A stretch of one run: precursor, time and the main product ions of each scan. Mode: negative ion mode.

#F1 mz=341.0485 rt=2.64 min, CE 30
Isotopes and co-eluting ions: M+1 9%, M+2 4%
strong (>30%): 146.9370 223.0579 251.0531 267.0474 295.0426 313.0543
medium (5-30%): 78.9577 84.8911 85.9784 90.8815 90.9319 91.0387 102.9471 103.9184 136.9081 139.9349 161.0031 182.9532 190.9272 199.9324 204.9925 207.0624 210.9489 225.0010 239.0533 249.0671 268.0494 268.8503 296.0445 314.0536 339.2655

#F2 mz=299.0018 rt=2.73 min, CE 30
strong (>30%): 99.9242 115.9191 187.9406 209.0069 225.0005 231.9309 252.9960 271.0063
medium (5-30%): 91.0904 94.9573 103.9184 116.9269 136.9085 143.9504 144.9217 175.7856 178.9772 181.0103 181.8954 183.9120 186.9326 197.0061 197.9349 218.9230 252.9581 297.0939
weak (<5%): 50.0245 110.0403

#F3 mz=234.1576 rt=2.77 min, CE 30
strong (>30%): 234.1573
medium (5-30%): 101.9228 103.9184 117.9174 144.9579
weak (<5%): 87.9234 99.9240 110.9052 115.9190 130.9224 144.9405 162.9821 188.0134 190.8409 224.2473

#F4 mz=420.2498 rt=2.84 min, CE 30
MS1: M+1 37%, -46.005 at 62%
strong (>30%): 374.2441
medium (5-30%): 102.9469 146.9371 190.9276 375.2474
weak (<5%): 87.9235 99.9242 103.9184 174.9544 204.9920 218.8679 236.8781 280.8684 352.8502

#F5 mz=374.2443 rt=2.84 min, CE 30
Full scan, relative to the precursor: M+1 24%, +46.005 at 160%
strong (>30%): 374.2436
medium (5-30%): 103.9185 104.9872 115.9187 192.8939 195.2258 260.9300 261.0651

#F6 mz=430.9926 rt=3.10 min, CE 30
strong (>30%): 430.9934 432.3946 490.3182 774.7001 835.1913 848.8557 942.3067 2518.0635

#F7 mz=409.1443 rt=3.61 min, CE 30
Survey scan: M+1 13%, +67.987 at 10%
strong (>30%): 352.0721 409.1439
medium (5-30%): 102.9476 103.9189 134.9864 146.9367 174.8772 178.9764 204.9931 206.8447 210.9486 218.8677 255.1185 268.8504 298.0641 308.8073 308.8784 349.3066 355.1324

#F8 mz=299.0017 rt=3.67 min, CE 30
strong (>30%): 99.9240 115.9191 181.0109 183.9117 187.9405 209.0051 225.0005 231.9309 252.9959 271.0059
medium (5-30%): 103.9185 116.9269 144.9222 165.0154 181.8952 182.9542 206.1625 208.9679 270.9274

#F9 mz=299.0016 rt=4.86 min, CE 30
strong (>30%): 183.9118 187.9405 209.0053 225.0002 252.9955 271.0068
medium (5-30%): 99.9240 103.9185 115.9191 116.9265 136.9081 165.0153 181.0107 181.8963 182.9531 197.0054 208.8398 210.9485 228.8267 231.9296 252.9577

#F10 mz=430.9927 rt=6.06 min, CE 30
strong (>30%): 416.7991 430.9935

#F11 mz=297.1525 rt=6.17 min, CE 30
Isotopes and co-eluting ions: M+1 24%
strong (>30%): 297.1523
medium (5-30%): 94.9937 144.9896 150.9812 182.9531 183.0106 183.1372 184.9426 190.9217 210.9481
weak (<5%): 152.8945 156.8284 178.9217 206.9160 222.9138 232.1745 267.1883

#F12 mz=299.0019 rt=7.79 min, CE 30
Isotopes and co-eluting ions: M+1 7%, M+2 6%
strong (>30%): 181.0101 183.9116 187.9404 209.0056 225.0005 252.9958 271.0068
medium (5-30%): 62.9438 71.8976 71.9677 77.8976 99.9237 115.9192 116.9265 136.9082 144.9225 164.8486 165.0152 168.9478 171.9143 181.8961 197.0057 231.9313

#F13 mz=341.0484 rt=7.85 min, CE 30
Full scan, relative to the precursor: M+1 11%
strong (>30%): 223.0583 251.0534 267.0475 295.0423 313.0536
medium (5-30%): 92.9275 102.9470 103.9186 124.8330 136.9087 144.1800 145.9404 146.9373 182.9539 190.9277 197.0055 204.9922 207.0625 210.9474 224.8601 225.0016 228.9601 239.0537 249.0683 268.8498 296.0455 314.0565 339.0579 341.0478

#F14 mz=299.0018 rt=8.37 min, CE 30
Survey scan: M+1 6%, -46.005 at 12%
strong (>30%): 183.9121 187.9406 209.0047 225.0007 252.9955 271.0059
medium (5-30%): 75.0099 99.9241 103.9192 108.9040 115.9194 124.9581 136.9087 144.9221 150.9809 180.8979 181.0119 181.8965 194.8238 197.0058 231.9320 238.7667 253.9590

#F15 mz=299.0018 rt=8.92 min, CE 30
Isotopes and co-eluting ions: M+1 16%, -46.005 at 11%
strong (>30%): 136.9082 183.9120 187.9401 209.0049 225.0013 252.9956 271.0064
medium (5-30%): 66.9443 99.9242 115.9191 116.9277 119.0490 163.8162 165.0156 181.0105 181.8961 186.0417 194.8226 197.0050 210.9489 218.9243 238.1798

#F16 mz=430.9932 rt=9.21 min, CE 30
strong (>30%): 449.8248 632.1071 636.4562 1107.1704 3737.3442 3810.2751 5009.0068 5920.5674

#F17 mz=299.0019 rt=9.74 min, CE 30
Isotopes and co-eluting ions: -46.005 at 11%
strong (>30%): 183.9130 187.9405 209.0053 225.0012 252.9958 271.0053
medium (5-30%): 52.9657 92.9186 99.9241 115.9188 136.9083 154.9586 165.0153 181.0106 181.8964 182.9532 194.8231 197.0057 209.9694 210.9490 242.9329

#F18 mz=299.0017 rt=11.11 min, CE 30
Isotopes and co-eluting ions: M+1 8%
strong (>30%): 181.0105 183.9114 187.9406 209.0055 225.0004 252.9956 271.0072
medium (5-30%): 99.9246 111.0133 115.9191 136.9076 165.0155 166.9083 168.9476 181.8965 197.0073 208.9676 231.9311

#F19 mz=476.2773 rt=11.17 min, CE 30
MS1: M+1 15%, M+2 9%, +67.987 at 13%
strong (>30%): 279.2321
medium (5-30%): 103.9186 280.2343 308.8073 352.7970 364.7968 476.2766
weak (<5%): 54.9098 57.0034 65.9264 82.0374 138.0070 241.1575 290.0992 326.7731 470.5435

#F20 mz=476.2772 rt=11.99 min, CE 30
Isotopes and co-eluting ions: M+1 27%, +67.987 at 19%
strong (>30%): 279.2320
medium (5-30%): 78.9570 87.9239 103.9188 125.9968 136.9084 193.8595 196.0019 196.0354 210.9469 218.8687 264.8182 280.2363 280.8673 308.8078 326.8194 340.7993 352.7976 364.7954 448.7080 476.2769

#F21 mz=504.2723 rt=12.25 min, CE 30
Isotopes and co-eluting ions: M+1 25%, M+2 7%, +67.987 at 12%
strong (>30%): 279.2323
medium (5-30%): 140.0103 280.2354 504.2714
weak (<5%): 78.9577 146.9371 196.0369 242.0423

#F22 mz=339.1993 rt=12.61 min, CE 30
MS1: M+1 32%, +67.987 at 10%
strong (>30%): 102.9473 146.9370 339.1987
medium (5-30%): 90.9322 103.9187 183.0108 190.9263 270.9277
weak (<5%): 74.9733 75.9158 89.9237

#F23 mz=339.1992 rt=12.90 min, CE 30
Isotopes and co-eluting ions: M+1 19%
strong (>30%): 339.1989
medium (5-30%): 102.9472 146.9370 270.9282
weak (<5%): 103.9189 139.0213 144.8370 159.8434 183.0112 186.9386 208.9706 216.0094 225.0022 251.0703

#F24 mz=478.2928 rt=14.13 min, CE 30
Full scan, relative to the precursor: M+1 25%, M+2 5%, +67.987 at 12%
strong (>30%): 281.2479
medium (5-30%): 91.0387 249.0663 282.2512 478.2923
weak (<5%): 146.9371 174.9544 214.0465 341.1135

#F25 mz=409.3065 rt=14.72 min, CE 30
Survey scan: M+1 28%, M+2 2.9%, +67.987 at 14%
strong (>30%): 127.0498 145.0603 347.3054 409.3057
medium (5-30%): 101.0703 128.0334 146.9367 178.9769 224.8592 268.8512 280.2634 348.3092 391.2944
weak (<5%): 102.9473 103.9186 104.9251 109.0391 134.9871 145.9400 146.0631 158.9744 210.9475 344.3839

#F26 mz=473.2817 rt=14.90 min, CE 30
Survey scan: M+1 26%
strong (>30%): 473.2812
medium (5-30%): 102.9472 136.9079 146.9372 174.9548 190.9277
weak (<5%): 53.0800 62.9040 142.9599 146.9590 180.8988 318.8932 429.0299

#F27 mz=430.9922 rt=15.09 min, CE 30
strong (>30%): 1304.6420 4432.8296 4666.3242 4684.7544

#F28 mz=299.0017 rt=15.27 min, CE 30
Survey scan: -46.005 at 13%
strong (>30%): 181.0104 183.9119 187.9402 209.0057 225.0006 252.9958 271.0063
medium (5-30%): 99.9240 115.9191 116.9269 136.9079 144.9213 164.8481 165.8474 181.8962 197.0066 209.9681 210.9502 231.9310 252.9569 272.0078

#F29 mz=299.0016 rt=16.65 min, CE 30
strong (>30%): 183.9119 209.0059 225.0006 252.9962 271.0061
medium (5-30%): 59.8928 61.9871 103.9185 115.9194 136.9081 144.9218 165.0161 181.0105 181.8967 182.9523 187.9407 197.0050 210.9490 224.9633 231.9314

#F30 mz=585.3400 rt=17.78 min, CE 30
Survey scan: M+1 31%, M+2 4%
strong (>30%): 78.9578 241.0106 405.2771 585.3386
medium (5-30%): 96.9680 113.0877 146.9371 273.2739 357.7926 406.2796
weak (<5%): 52.0450 85.8728 141.9020 154.9288

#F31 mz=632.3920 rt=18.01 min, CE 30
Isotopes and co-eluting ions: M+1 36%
strong (>30%): 171.1014 281.2478
medium (5-30%): 146.9375 282.2516 371.4092 505.4188 632.3987

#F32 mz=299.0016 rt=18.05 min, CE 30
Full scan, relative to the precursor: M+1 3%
strong (>30%): 183.9118 187.9408 209.0057 225.0006 252.9962 271.0062
medium (5-30%): 93.0549 99.9240 115.9193 136.9080 144.9217 181.0107 181.8964 182.9000 194.8228 197.0055 208.8397 210.9484 231.9309 258.2895 272.0070 299.0025
weak (<5%): 62.0571

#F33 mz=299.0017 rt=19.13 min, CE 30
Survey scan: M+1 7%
strong (>30%): 136.9082 183.9113 187.9406 209.0056 225.0008 252.9957 271.0063
medium (5-30%): 52.9716 99.9241 115.9191 144.9222 148.8106 165.0156 181.0106 181.8964 194.8242 197.0059 210.9490 231.9302 253.9602

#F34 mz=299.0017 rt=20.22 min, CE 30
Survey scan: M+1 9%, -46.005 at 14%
strong (>30%): 181.0096 183.9127 187.9408 209.0046 225.0002 252.9956 271.0067
medium (5-30%): 99.9243 115.9193 116.9265 124.9570 136.9085 165.0159 181.8974 197.0049 201.9227 230.9544 231.9316 253.9577

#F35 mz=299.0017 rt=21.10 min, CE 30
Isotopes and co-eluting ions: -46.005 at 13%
strong (>30%): 183.9122 187.9407 209.0054 225.0001 252.9957 271.0063
medium (5-30%): 59.9751 73.0349 83.8756 99.9244 101.9939 106.1084 115.9191 136.9081 154.0560 165.0169 181.0101 181.8965 194.8229 231.9302 253.2516

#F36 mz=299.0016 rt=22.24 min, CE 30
strong (>30%): 183.9116 187.9397 209.0048 225.0002 252.9958 271.0062
medium (5-30%): 59.0826 93.9883 99.9240 103.9186 108.8994 115.9191 144.9214 153.9690 165.0150 181.0100 181.8961 182.9538 197.0048 218.9211 231.9324

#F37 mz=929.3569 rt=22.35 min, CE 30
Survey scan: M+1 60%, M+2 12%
strong (>30%): 78.9574 140.8486 146.9366 352.8383 695.2917 929.3541

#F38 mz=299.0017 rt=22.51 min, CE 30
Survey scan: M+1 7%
strong (>30%): 181.0106 183.9117 187.9409 209.0055 225.0007 252.9951 271.0068
medium (5-30%): 99.9243 115.9188 116.9270 144.9220 166.9092 181.8967 197.0058 231.9301 275.1995 280.7004

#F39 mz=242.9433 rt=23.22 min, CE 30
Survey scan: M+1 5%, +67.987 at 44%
strong (>30%): 146.9597 174.9549
medium (5-30%): 78.9576 118.9648 130.9822 152.9032 189.0070 196.8935
weak (<5%): 61.9868 147.9635 158.9776 159.9786 160.9747 175.9578 196.9690

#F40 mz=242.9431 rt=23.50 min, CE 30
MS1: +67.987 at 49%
strong (>30%): 146.9597 174.9548
medium (5-30%): 78.9575 130.9823 152.9030 158.9768 189.0064 196.8933 196.9697
weak (<5%): 77.9555 118.9646 152.9800

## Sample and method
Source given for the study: Reticulitermes speratus
Acquired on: Q Exactive
Sample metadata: organism: Reticulitermes speratus; tissue: Worker midgut content; isolate: WMC_MT548
